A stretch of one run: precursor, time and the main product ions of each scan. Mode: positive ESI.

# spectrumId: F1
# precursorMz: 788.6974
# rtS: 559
M/Z         Height [%]
=======================
283.262     100
311.292     70
608.564     43
788.702     36
284.268     30
280.262     27
262.253     22
309.277     20
609.562     18
281.255     15
312.292     13
590.552     11
184.071     11
185.156     8
298.272     8
627.557     7
328.313     7
206.141     7
95.049      6
285.261     6
785.535     6
385.347     6
163.141     6
178.087     5
95.086      5
189.167     5
225.164     5
305.164     5
147.115     5
107.084     5
309.892     5
255.228     5
319.224     5
455.325     5
111.116     5
735.427     5

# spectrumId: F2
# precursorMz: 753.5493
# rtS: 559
M/Z         Height [%]
=======================
753.546     100
751.569     12
185.154     8
262.247     6
309.274     5
186.158     4
587.496     3
250.254     3
140.110     3
471.279     3
182.125     3
750.575     3
188.161     3
366.196     3
303.224     3
152.111     2
479.317     2
237.104     2
117.067     2
470.328     2
694.976     2
155.116     2
201.106     2
214.078     2
357.290     2
295.224     2
343.236     2
198.123     2
470.298     2
146.913     2
253.296     2
475.421     2
542.238     2
240.242     2
441.200     2
495.331     2

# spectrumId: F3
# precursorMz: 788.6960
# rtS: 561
M/Z         Height [%]
=======================
283.262     100
311.296     74
608.561     52
280.265     48
609.562     34
312.293     25
298.271     23
788.691     23
262.255     20
284.268     19
309.272     19
328.326     17
281.264     16
626.572     15
185.155     10
316.288     9
591.551     9
263.255     9
590.536     7
191.178     7
400.344     7
610.568     6
147.118     5
317.289     5
627.601     5
245.233     5
268.269     5
415.832     5
572.532     5
146.917     5
317.051     5
593.236     5
625.479     4
627.568     4
203.186     4
205.125     4

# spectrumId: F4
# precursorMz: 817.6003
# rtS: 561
M/Z         Height [%]
=======================
817.601     100
382.377     8
309.276     6
381.368     5
311.294     4
283.255     3
211.169     3
383.383     2
323.249     2
689.519     2
213.074     2
296.262     2
517.297     2
284.995     1
147.116     1
771.465     1
203.197     1
589.512     1
815.589     1
254.145     1
649.499     1
133.079     1
277.218     1
587.487     1
686.426     1
301.064     1
185.134     1
640.497     1
241.238     1
250.167     1
271.118     1
314.261     1
814.437     1
814.593     1
339.196     1
399.230     1

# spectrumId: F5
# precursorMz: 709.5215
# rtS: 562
M/Z         Height [%]
=======================
709.521     100
381.375     25
142.938     22
382.383     10
707.536     8
707.481     7
133.089     5
586.485     4
705.513     4
322.248     4
587.499     4
383.381     3
283.265     3
251.202     3
243.114     3
209.115     3
209.157     3
237.995     3
314.279     3
311.315     3
128.064     3
131.069     3
160.945     3
611.456     3
319.219     3
395.181     3
589.487     3
247.129     3
274.192     3
309.279     3
205.085     2
201.111     2
311.294     2
339.287     2
150.138     2
210.165     2

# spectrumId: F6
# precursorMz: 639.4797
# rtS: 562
M/Z         Height [%]
=======================
639.478     100
310.313     11
309.327     6
327.339     4
281.143     4
136.084     3
312.295     3
277.176     3
311.310     3
359.031     3
269.226     3
111.079     3
205.133     3
187.156     3
465.310     3
593.601     3
637.492     3
97.063      3
258.242     2
261.060     2
355.275     2
328.344     2
261.223     2
619.524     2
173.130     2
356.369     2
363.198     2
304.228     2
193.044     2
291.250     2
133.100     2
371.289     2
329.334     2
622.559     2
225.109     2
227.976     2

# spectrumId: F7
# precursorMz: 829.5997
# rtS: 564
M/Z         Height [%]
=======================
829.600     100
311.293     21
309.280     16
199.170     12
283.267     10
284.265     7
200.173     5
285.270     3
312.299     2
160.031     2
663.532     2
795.558     2
108.086     2
133.093     2
190.904     2
199.090     2
255.148     2
172.147     2
342.210     2
351.192     2
310.280     2
825.651     2
237.110     1
323.254     1
228.109     1
827.530     1
264.848     1
297.271     1
357.227     1
455.265     1
300.242     1
319.230     1
378.120     1
660.300     1
701.429     1
727.566     1

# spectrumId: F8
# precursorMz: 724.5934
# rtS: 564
M/Z         Height [%]
=======================
381.372     100
382.373     28
721.598     20
311.293     16
722.593     11
177.113     7
643.546     5
585.482     4
238.121     4
339.298     4
411.363     4
133.086     4
399.322     4
685.438     4
308.268     4
309.272     4
383.372     4
225.030     4
698.233     4
143.082     3
573.379     3
724.588     3
164.911     3
303.194     3
228.098     3
273.187     3
469.328     3
549.504     3
175.055     3
197.115     3
381.442     3
283.185     3
149.126     3
312.297     3
233.076     3
253.159     3

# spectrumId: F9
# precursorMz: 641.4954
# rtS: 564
M/Z         Height [%]
=======================
641.495     100
639.479     23
310.309     4
311.310     2
327.333     2
287.161     1
383.381     1
309.332     1
173.117     1
177.105     1

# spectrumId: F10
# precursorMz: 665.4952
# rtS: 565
M/Z         Height [%]
=======================
665.495     100
381.372     21
663.517     13
382.379     5
311.296     5
622.029     5
585.497     3
309.264     3
247.237     2
185.133     2
185.153     2
471.285     2
231.212     2
629.395     2
662.464     2
133.085     2
426.317     2
386.302     2
297.287     2
406.288     2
438.289     2
246.224     2
614.435     2
135.119     2
181.128     2
383.380     2
429.283     2
341.013     2
407.189     2
409.334     2
663.474     2
225.041     2
339.320     2
343.222     2
607.488     2
261.120     2

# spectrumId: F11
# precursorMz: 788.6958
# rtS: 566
M/Z         Height [%]
=======================
785.574     100
786.578     74
283.263     43
311.295     36
309.279     27
788.687     14
312.298     14
284.265     8
310.287     3
313.298     2

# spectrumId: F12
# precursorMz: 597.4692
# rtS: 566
M/Z         Height [%]
=======================
597.470     100
595.452     22
310.311     9
311.314     8
309.331     2
327.335     2
262.254     2
328.339     2
283.277     1
280.259     1
124.089     1
309.274     1
191.904     1
580.540     1
299.190     1
255.120     1
275.127     1
314.302     1
241.190     1
282.277     1
238.219     1
227.171     1
295.154     1
314.328     1
595.351     1
298.272     1
302.291     1
312.319     1
191.176     1
233.226     1
243.121     1
282.063     1
595.402     1
386.991     1
564.375     1
217.147     1

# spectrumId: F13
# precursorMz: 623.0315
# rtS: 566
M/Z         Height [%]
=======================
540.007     100
623.034     91
558.015     40
477.993     40
475.993     26
393.970     22
455.988     21
413.979     17
415.970     14
541.009     11
331.955     11
457.983     8
478.994     8
351.958     7
333.949     7
329.955     7
269.941     6
395.964     6
290.927     6
291.937     6
621.482     5
289.946     5
414.969     5
287.948     4
349.962     4
353.957     4
204.974     4
416.968     4

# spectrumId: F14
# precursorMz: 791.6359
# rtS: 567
M/Z         Height [%]
=======================
791.635     100
283.263     5
311.292     4
309.279     3
284.268     2
788.690     1
310.280     1
789.705     1
312.298     1
789.528     1
788.578     1
199.169     1
313.304     1

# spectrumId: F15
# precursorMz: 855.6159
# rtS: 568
M/Z         Height [%]
=======================
855.613     100
309.275     41
853.635     16
355.069     11
305.248     10
285.012     9
310.285     9
852.654     9
155.105     8
149.044     8
462.410     8
172.144     7
325.200     7
384.373     7
163.092     7
205.184     7
684.443     7
385.027     7
615.517     7
853.590     7
245.141     7
331.182     7
502.472     7
517.351     7
777.526     7
279.216     7
171.128     6
194.087     6
198.129     6
470.291     6
606.457     6
657.442     6
685.415     6
342.776     6
271.116     6
275.990     6

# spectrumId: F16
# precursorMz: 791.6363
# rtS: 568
M/Z         Height [%]
=======================
791.636     100
311.293     2
283.261     2
309.279     2
199.171     1
310.287     1
789.528     1
312.292     1
788.580     1
284.269     1

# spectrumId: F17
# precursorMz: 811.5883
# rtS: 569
M/Z         Height [%]
=======================
811.587     100
309.279     7
200.171     4
310.278     3
809.653     3
199.169     3
311.288     2
809.592     1
808.608     1
123.114     1
807.606     1
643.446     1
227.197     1
808.671     1
213.149     1
645.540     1
341.282     1
363.090     1
107.083     1
132.082     1
421.337     1
295.985     1
587.506     1
711.997     1
331.180     1
131.078     1
283.253     1
598.357     1
575.526     1
151.146     1
280.270     1
551.350     1
133.080     1
171.140     1
259.144     1
261.218     1

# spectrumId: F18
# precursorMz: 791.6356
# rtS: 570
M/Z         Height [%]
=======================
791.636     100
309.280     2
283.262     1
311.292     1
312.296     1
310.278     1

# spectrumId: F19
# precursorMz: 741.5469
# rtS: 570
M/Z         Height [%]
=======================
741.548     100
283.265     15
311.290     15
262.254     7
312.295     5
284.266     5
309.274     5
109.101     5
578.517     2
310.288     2
249.162     2
171.140     2
437.386     2
170.050     2
165.929     2
239.097     2
737.612     1
225.149     1
277.222     1
177.112     1
280.263     1
335.182     1
157.129     1
194.998     1
437.268     1
739.601     1
313.305     1
307.260     1
643.392     1
250.987     1
324.170     1
461.329     1
197.133     1
323.198     1
185.122     1
257.098     1

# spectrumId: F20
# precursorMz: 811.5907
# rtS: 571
M/Z         Height [%]
=======================
811.591     100
309.278     34
809.627     22
283.263     16
311.295     16
275.201     12
337.310     11
284.274     9
578.499     9
611.428     9
808.617     8
199.168     8
312.291     8
101.069     8
177.120     7
210.122     7
285.148     7
349.189     7
190.899     7
807.615     7
147.112     6
201.184     6
779.618     6
146.064     6
275.124     6
195.135     6
219.058     5
750.586     5
734.519     5
548.330     5
333.200     5
635.479     5
747.554     5
107.965     5
221.136     5
253.143     5

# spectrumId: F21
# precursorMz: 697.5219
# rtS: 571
M/Z         Height [%]
=======================
697.522     100
283.266     2
694.524     2
199.172     1
263.199     1
631.488     1
694.581     1
476.370     1
177.121     1
200.166     1
695.525     1
310.283     1
261.069     1
118.082     1
441.274     1
123.121     1
307.263     1
284.265     1
509.375     1
525.381     1
627.480     1
252.264     1
390.221     1
241.062     1
282.281     1
483.464     1
192.103     1
562.408     1
680.629     1
119.084     1
259.211     1
616.595     1
225.148     1
228.165     1
383.315     1
296.255     1

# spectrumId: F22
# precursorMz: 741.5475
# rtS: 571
M/Z         Height [%]
=======================
741.543     100
262.255     63
311.295     32
283.261     26
739.556     14
309.282     13
132.098     8
250.249     7
263.257     7
266.249     7
248.238     7
199.168     6
642.516     6
738.628     6
310.279     5
576.492     5
260.937     5
280.267     5
738.505     5
738.589     5
739.360     5
176.068     5
197.086     5
367.265     5
528.288     4
631.530     4
133.095     4
105.073     4
199.097     4
738.450     4
128.072     4
206.921     4
723.575     4
242.149     4
576.310     4
241.151     4

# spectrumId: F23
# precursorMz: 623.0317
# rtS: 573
M/Z         Height [%]
=======================
540.006     100
623.035     71
477.989     39
558.012     31
475.994     27
393.971     25
455.989     20
413.975     15
289.942     15
415.972     14
331.957     14
541.012     13
351.961     11
311.294     9
457.985     8
333.954     7
269.940     6
478.988     5
290.929     5
291.936     5
352.949     4
395.974     4
373.960     4
204.974     4
411.982     4
329.965     4
476.996     4
494.009     4
559.018     3
371.965     3
391.978     3
288.932     3
292.918     3
353.952     3
311.953     3
248.980     3

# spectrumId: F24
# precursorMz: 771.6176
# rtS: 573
M/Z         Height [%]
=======================
262.253     100
263.256     22
250.253     13
280.264     12
572.539     12
590.551     8
245.228     7
264.261     5
233.222     5
311.297     5
328.320     4
309.277     4
573.547     3
768.570     3
767.571     3
310.281     3
121.102     3
591.555     3
574.549     3
251.258     2
560.535     2
281.266     2

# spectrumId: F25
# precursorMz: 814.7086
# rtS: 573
M/Z         Height [%]
=======================
262.253     100
309.280     41
572.542     23
263.253     22
811.596     19
311.293     16
310.275     15
590.543     12
280.270     12
591.566     11
560.532     11
812.600     11
337.311     11
814.719     11
752.615     10
323.258     10
233.221     8
810.648     8
328.315     8
573.551     7
283.264     7
245.233     6
121.096     6
260.215     6
419.247     5
137.130     5
281.260     5
588.474     5
223.146     5
107.086     4
109.060     4
200.098     4
133.102     4
402.230     4
574.569     4
247.250     4

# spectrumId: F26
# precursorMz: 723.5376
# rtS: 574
M/Z         Height [%]
=======================
723.537     100
721.596     27
142.937     1
199.170     1
309.272     1
283.260     1
720.577     1
721.503     1
310.281     1
411.357     1
659.526     1
337.276     1
140.069     1
255.226     1
185.155     1
409.254     1
197.150     1
121.103     1
287.087     1
133.092     1
338.330     1
358.108     1

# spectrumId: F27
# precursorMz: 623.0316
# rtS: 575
M/Z         Height [%]
=======================
623.033     100
540.008     97
477.989     43
393.971     32
558.015     28
475.992     25
413.977     18
415.971     16
455.986     15
541.013     15
351.961     12
331.954     9
287.946     8
395.969     8
391.975     7
311.944     7
333.952     7
245.940     6
289.942     6
478.987     6
457.980     6
269.935     6
394.971     5
559.026     5
373.962     5
329.961     5
204.972     5
538.008     5
354.943     4
371.965     4
416.968     4
457.363     4
411.984     4
352.954     4

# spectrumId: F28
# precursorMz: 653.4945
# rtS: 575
M/Z         Height [%]
=======================
653.495     100
309.278     3
133.086     2
319.224     2
177.112     1
221.136     1
284.806     1
650.510     1
651.527     1
171.144     1
109.101     1
496.261     1
186.047     1
325.231     1
97.099      1
220.069     1
375.245     1
211.243     1
623.027     1
125.128     1
353.382     1
394.286     1
199.169     1
383.136     1
569.496     1
383.400     1
184.898     1
310.273     1
310.210     1
489.312     1
384.387     1
577.485     1
327.331     1
616.477     1
205.073     1
439.196     1

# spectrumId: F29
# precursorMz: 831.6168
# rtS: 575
M/Z         Height [%]
=======================
831.618     100
396.392     4
395.383     3
397.397     2
309.280     1
227.200     1
311.292     1
283.262     1

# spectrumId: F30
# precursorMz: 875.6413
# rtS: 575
M/Z         Height [%]
=======================
875.644     100
396.394     7
395.383     5
142.938     2
871.721     2
245.223     2
309.277     2
748.914     2
205.039     2
147.082     2
307.224     2
567.400     2
417.224     2
565.035     2
255.116     2
273.155     2
184.887     2
99.043      1
288.174     1
487.284     1
586.469     1
779.529     1
709.411     1
111.112     1
413.211     1
283.266     1
322.257     1
870.707     1
182.888     1
199.097     1
708.542     1
827.054     1
595.383     1
211.081     1
241.181     1
448.898     1

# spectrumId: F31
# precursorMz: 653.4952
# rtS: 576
M/Z         Height [%]
=======================
653.500     100
309.278     2
167.141     2
311.304     2
458.369     2
310.277     2
457.361     2
509.374     1
383.401     1
185.133     1
201.174     1
181.156     1
613.021     1
107.968     1
162.102     1
177.071     1
284.254     1
318.995     1
138.055     1
200.174     1
327.202     1
341.321     1
222.883     1
483.376     1
314.266     1
303.234     1
338.286     1
468.390     1
163.074     1
312.298     1
586.997     1
295.236     1
172.143     1
239.148     1
395.404     1
586.418     1

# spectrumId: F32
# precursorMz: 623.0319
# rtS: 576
M/Z         Height [%]
=======================
623.030     100
540.008     91
477.988     34
475.993     30
558.018     27
455.989     25
393.969     21
331.956     21
351.961     15
415.973     13
413.978     13
541.010     11
289.945     10
287.950     9
290.924     9
457.980     8
478.982     8
269.947     6
274.927     5
457.366     5
602.027     5
267.942     5
316.945     4
414.967     4
248.975     4
168.001     4
416.956     4
476.999     4
433.979     3
621.488     3
354.948     3
621.406     3
245.934     3
333.949     3
349.970     3
353.947     3

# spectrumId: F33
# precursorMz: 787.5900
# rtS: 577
M/Z         Height [%]
=======================
787.597     100
396.396     5
311.295     3
309.281     3
395.395     2
397.389     1
310.281     1
312.300     1

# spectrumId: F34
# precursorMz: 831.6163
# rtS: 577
M/Z         Height [%]
=======================
831.618     100
309.278     5
396.397     3
283.264     3
395.379     2
312.295     2
133.086     2
259.113     2
397.396     2
311.299     2
829.549     1
119.089     1
378.197     1
199.132     1
647.363     1
137.131     1
252.169     1
325.273     1
328.183     1
307.259     1
326.323     1
120.088     1
241.107     1
291.148     1
353.248     1
389.130     1
652.597     1
213.038     1
213.072     1
785.967     1
260.093     1
295.273     1
441.419     1
128.057     1
150.142     1
260.126     1

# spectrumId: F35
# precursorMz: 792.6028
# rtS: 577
M/Z         Height [%]
=======================
792.599     100
788.593     28
789.596     21
790.597     5
283.257     1
309.276     1
311.288     1
787.598     1
310.282     1
623.472     1
422.407     1
482.309     1
510.317     1
123.076     1

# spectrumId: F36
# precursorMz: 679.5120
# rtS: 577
M/Z         Height [%]
=======================
679.512     100
309.275     1
677.542     1
395.393     1
154.919     1
677.484     1
310.280     1
200.173     1
257.227     1
311.299     1
396.396     1
283.267     1
379.241     1
454.964     1
160.950     1
395.287     1
97.101      1
132.103     1
199.165     1
207.104     1
147.116     1
339.246     1
421.338     1
676.483     1
251.231     1
339.301     1
633.222     1
279.236     1
206.966     1
315.977     1
151.094     1
297.187     1
599.429     1
167.145     1
461.233     1
559.475     1

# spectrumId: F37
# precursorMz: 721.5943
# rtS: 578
M/Z         Height [%]
=======================
721.594     100
395.388     6
283.263     2
396.390     1
312.302     1
284.265     1
719.562     1

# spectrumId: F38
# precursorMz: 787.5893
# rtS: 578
M/Z         Height [%]
=======================
787.590     100
309.277     26
311.294     16
312.302     7
396.389     6
283.262     4
310.280     4
284.266     4
307.261     2
623.461     2
395.386     2
629.378     2
282.278     2
264.271     2
785.613     2
105.071     2
305.243     2
233.201     1
325.092     1
397.387     1
307.286     1
785.547     1
281.237     1
440.391     1
447.215     1
164.925     1
324.263     1
341.229     1
645.386     1
353.308     1
553.385     1
280.263     1
487.234     1
783.648     1
308.240     1
274.271     1

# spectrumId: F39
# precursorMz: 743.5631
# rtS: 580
M/Z         Height [%]
=======================
743.561     100
283.265     43
311.294     19
284.269     12
309.275     6
312.302     5
643.546     3
741.543     3
219.141     3
242.108     3
417.123     3
314.297     3
132.989     2
191.915     2
606.478     2
238.097     2
226.078     2
306.261     2
740.608     2
253.217     2
189.107     2
452.715     2
173.151     2
374.986     2
323.269     2
257.104     2
362.223     2
645.540     2
359.058     2
379.316     2
285.260     2
558.956     2
575.437     2
99.075      2
218.007     2
402.296     2

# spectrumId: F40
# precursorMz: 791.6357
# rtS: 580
M/Z         Height [%]
=======================
791.635     100
311.293     4
185.150     3
788.595     2
789.526     2
309.276     1
787.593     1
721.607     1
313.302     1
182.061     1
310.282     1
307.269     1
789.584     1
482.294     1
342.051     1
665.458     1
221.157     1
215.088     1
239.107     1
433.229     1
253.219     1
265.139     1
321.239     1
405.958     1
745.614     1
107.051     1
183.139     1
284.277     1
457.354     1
303.231     1
187.143     1
343.099     1
177.111     1
192.906     1
271.265     1
361.230     1

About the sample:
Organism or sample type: Actinomycetes
Project: T ISH SEVEN STRAIN MODELLING
MassIVE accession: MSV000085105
